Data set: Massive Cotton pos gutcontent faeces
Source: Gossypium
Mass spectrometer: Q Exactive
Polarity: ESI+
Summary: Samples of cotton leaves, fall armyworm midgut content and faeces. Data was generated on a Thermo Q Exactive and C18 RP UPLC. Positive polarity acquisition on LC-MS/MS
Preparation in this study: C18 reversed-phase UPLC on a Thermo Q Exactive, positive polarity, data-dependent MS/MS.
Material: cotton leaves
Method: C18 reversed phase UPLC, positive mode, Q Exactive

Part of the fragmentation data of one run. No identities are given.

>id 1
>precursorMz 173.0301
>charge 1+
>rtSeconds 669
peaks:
80.9932|2.37
89.9404|2.77
99.0036|5.04
104.0089|4.64
107.9507|3.16
109.1014|2.61
117.0701|2.77
122.0195|38.53
128.9509|3.51
130.1590|2.08
130.9666|6.36
131.0858|6.87
131.9664|2.24
131.9698|3.09
132.0038|36.40
145.0354|2.18
148.9771|7.34
149.9783|4.95
150.0143|100.00
173.0304|9.05
END

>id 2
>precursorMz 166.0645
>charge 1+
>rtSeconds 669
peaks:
54.0571|5.46
84.0120|57.28
102.0223|100.00
115.9642|10.06
120.0327|27.61
125.0381|19.98
142.9670|63.92
143.0487|15.47
END

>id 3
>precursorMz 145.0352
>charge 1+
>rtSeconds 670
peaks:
62.9298|15.10
75.0267|4.02
80.9402|2.45
93.0372|2.73
103.9561|13.83
104.0089|5.68
121.9664|100.00
122.0195|71.68
131.9621|2.69
145.0351|8.39
END

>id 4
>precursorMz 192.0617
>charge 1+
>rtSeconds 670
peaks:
68.9828|2.99
72.0450|2.76
82.0143|7.05
86.9932|2.67
96.9957|2.13
100.0247|7.08
110.0091|28.93
118.9842|3.90
123.9647|6.32
128.0195|100.00
146.0298|13.18
146.9804|2.36
151.0354|15.39
169.0347|5.13
END

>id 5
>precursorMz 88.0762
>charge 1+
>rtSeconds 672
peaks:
60.0451|100.00
70.0658|26.66
71.0134|2.15
71.0498|2.83
88.0762|22.42
END

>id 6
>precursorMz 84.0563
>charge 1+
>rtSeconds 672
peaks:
56.0502|47.33
60.0068|4.93
65.0122|6.04
84.0562|100.00
END

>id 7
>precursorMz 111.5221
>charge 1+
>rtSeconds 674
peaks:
56.9655|4.13
78.9996|19.23
79.0184|4.02
79.9973|12.08
88.0048|100.00
89.0025|63.18
91.0064|2.23
97.0100|15.38
98.0078|8.16
END

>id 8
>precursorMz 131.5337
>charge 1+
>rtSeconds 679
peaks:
68.0146|2.01
69.9944|3.06
78.9996|23.44
79.0185|5.08
88.0048|100.00
97.0101|7.87
98.9616|2.49
100.0146|2.55
111.0207|5.87
115.9645|11.82
END

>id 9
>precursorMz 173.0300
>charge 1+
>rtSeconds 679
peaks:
80.9932|2.04
89.9402|4.56
99.0037|5.94
104.0089|5.74
107.9509|2.49
122.0195|38.89
128.9510|5.15
130.9667|6.90
131.9699|3.97
132.0038|38.26
145.0354|2.45
146.9617|2.42
148.9772|7.17
149.9403|2.96
149.9792|5.83
150.0143|100.00
173.0302|10.67
END

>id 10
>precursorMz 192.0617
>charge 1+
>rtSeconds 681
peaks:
68.9829|3.60
72.0450|2.22
82.0143|7.95
86.9932|3.52
96.9956|5.11
100.0247|6.06
110.0091|30.62
118.9842|2.88
123.9646|6.24
128.0195|100.00
146.0298|12.16
151.0353|14.26
169.0349|5.08
END

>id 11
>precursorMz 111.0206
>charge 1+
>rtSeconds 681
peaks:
56.9655|2.27
60.0452|2.24
77.9992|2.17
78.9995|30.54
88.0048|100.00
97.0099|7.78
END

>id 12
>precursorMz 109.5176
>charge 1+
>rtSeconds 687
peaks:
56.9654|3.50
78.9996|19.89
79.0183|5.97
79.9972|12.42
88.0048|100.00
89.0025|61.87
97.0100|12.40
98.0076|7.93
END

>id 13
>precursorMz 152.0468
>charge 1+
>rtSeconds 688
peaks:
69.9941|3.79
78.9995|17.31
79.0185|11.85
88.0048|100.00
91.0092|2.50
97.0100|13.62
100.0143|8.62
111.0206|44.09
115.9644|11.48
129.0199|2.63
133.9748|5.81
138.9801|8.39
END

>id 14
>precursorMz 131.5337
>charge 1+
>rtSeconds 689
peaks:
78.9996|25.27
88.0048|100.00
97.0100|8.46
111.0207|5.23
115.9644|16.67
END

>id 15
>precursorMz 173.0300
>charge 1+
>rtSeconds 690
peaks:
89.9404|3.76
99.0038|3.71
104.0091|7.42
107.9506|2.95
122.0195|35.03
128.9509|4.90
130.9666|6.62
131.9666|2.32
132.0038|39.09
145.0350|3.33
146.9612|2.10
148.9771|8.29
149.9783|4.64
150.0143|100.00
173.0303|11.26
END

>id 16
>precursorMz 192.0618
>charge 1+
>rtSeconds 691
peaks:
68.9829|2.21
72.0449|3.23
82.0146|6.04
86.9933|4.32
96.9957|4.52
100.0249|7.70
105.0038|2.11
110.0091|31.69
118.0350|2.17
118.9841|3.90
123.9647|5.19
128.0195|100.00
141.9589|2.49
146.0301|11.83
146.9805|2.12
148.9773|2.50
151.0354|15.30
169.0347|2.63
END

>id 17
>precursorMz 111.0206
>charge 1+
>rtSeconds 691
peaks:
56.9657|3.02
60.0451|2.02
70.0132|2.17
78.9996|32.47
87.0045|2.70
88.0048|100.00
97.0100|9.22
END

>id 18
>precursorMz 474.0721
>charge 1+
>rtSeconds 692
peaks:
143.9457|6.54
165.9707|6.44
315.9907|11.33
318.0048|8.29
330.0076|6.96
330.0416|19.86
331.9844|6.98
342.0059|6.45
346.0371|96.39
358.0003|10.96
358.0367|20.48
359.9794|10.11
362.0323|15.28
365.0199|10.34
374.0321|38.09
376.0100|10.00
390.0275|34.20
391.0345|6.57
402.0271|10.49
410.0552|18.59
418.0212|20.10
424.0327|25.02
428.0648|30.62
433.0436|59.67
433.0720|15.84
451.0558|100.00
451.0889|9.78
474.0732|12.45
END

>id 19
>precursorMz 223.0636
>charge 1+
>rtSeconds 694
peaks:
59.9720|3.89
73.9002|4.36
75.9212|3.51
83.0862|3.86
86.0607|9.12
140.9614|9.36
149.0238|12.43
155.9574|4.63
158.9707|15.49
159.0110|4.09
165.9625|4.00
170.1141|4.36
176.9807|64.50
181.9867|12.62
194.9916|9.09
199.9967|100.00
207.0326|17.90
209.0117|7.21
223.0638|58.79
END

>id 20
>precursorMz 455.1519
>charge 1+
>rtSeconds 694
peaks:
137.0961|10.33
142.9294|3.85
154.9321|6.90
156.1172|3.43
169.0159|4.75
183.0696|7.70
187.0266|12.81
199.0263|3.99
201.0419|3.87
201.0796|4.82
219.1726|3.05
229.0377|4.03
237.0101|5.09
275.1320|46.46
281.0365|4.62
287.0550|5.21
293.1043|20.02
293.1422|20.02
323.1324|3.61
355.0885|53.81
373.0992|100.00
391.1094|16.11
396.1143|16.37
409.1217|5.23
414.1248|5.65
448.1390|4.55
END

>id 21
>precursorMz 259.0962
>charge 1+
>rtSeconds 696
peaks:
67.0760|1.21
78.9593|1.45
93.9153|1.37
102.9406|1.70
103.1195|1.43
103.8662|1.29
133.0158|1.42
166.9455|4.30
189.8657|4.88
194.9408|17.65
195.1510|2.04
204.1555|5.38
207.8757|36.94
212.9511|5.76
213.0904|2.45
217.9567|17.19
219.2037|1.33
225.8864|19.93
230.8920|4.64
235.8708|31.79
235.8943|6.51
235.9130|1.49
235.9679|1.72
241.0861|5.14
244.0733|14.84
253.8812|1.76
259.0964|100.00
END

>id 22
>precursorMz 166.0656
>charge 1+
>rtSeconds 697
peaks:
60.0805|5.68
84.0119|41.26
85.8876|5.20
100.0368|5.50
101.0256|6.83
102.0223|100.00
115.9642|9.19
120.0325|22.40
124.9773|5.63
125.0381|12.30
142.9669|75.05
143.0479|6.20
END

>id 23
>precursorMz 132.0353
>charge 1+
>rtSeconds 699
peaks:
56.9655|2.04
78.9996|15.01
79.0187|4.20
79.9972|13.82
88.0048|100.00
89.0025|75.68
91.0089|3.63
97.0099|14.32
98.0076|11.55
100.0143|4.52
111.0207|3.31
112.0182|9.00
115.9645|11.26
117.9597|7.92
122.0191|2.30
122.8911|2.19
END

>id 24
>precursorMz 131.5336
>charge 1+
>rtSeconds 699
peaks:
78.9995|23.49
79.0184|5.79
82.9638|2.33
88.0048|100.00
97.0100|12.67
111.0206|3.34
111.0970|2.80
115.9642|14.21
116.9721|2.64
END

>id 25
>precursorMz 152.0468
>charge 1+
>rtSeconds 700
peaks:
69.9942|4.62
78.9996|22.36
79.0185|13.46
88.0048|100.00
91.0091|4.01
97.0101|14.93
100.0144|7.18
111.0207|45.70
115.9644|10.80
116.9721|2.12
129.0203|2.73
133.9748|8.34
138.9802|8.52
END

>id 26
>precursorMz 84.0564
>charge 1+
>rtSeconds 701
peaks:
50.9863|5.43
56.0502|67.21
57.0343|7.79
84.0562|100.00
END

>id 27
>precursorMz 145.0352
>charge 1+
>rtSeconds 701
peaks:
62.9298|10.06
93.0372|2.29
103.9561|10.69
121.9665|100.00
122.0196|30.20
145.0352|3.16
END

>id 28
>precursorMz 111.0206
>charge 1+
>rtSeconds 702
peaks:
56.9656|2.53
73.0656|2.01
78.9996|36.87
79.0185|6.36
88.0048|100.00
97.0101|11.04
END

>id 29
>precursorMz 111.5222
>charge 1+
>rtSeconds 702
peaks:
56.9655|2.54
78.9996|17.77
79.9973|16.05
88.0048|100.00
89.0025|64.84
97.0101|13.33
98.0077|7.23
100.0114|2.38
END

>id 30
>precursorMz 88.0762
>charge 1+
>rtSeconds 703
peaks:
60.0451|100.00
70.0658|15.04
71.0134|2.40
88.0763|16.87
END
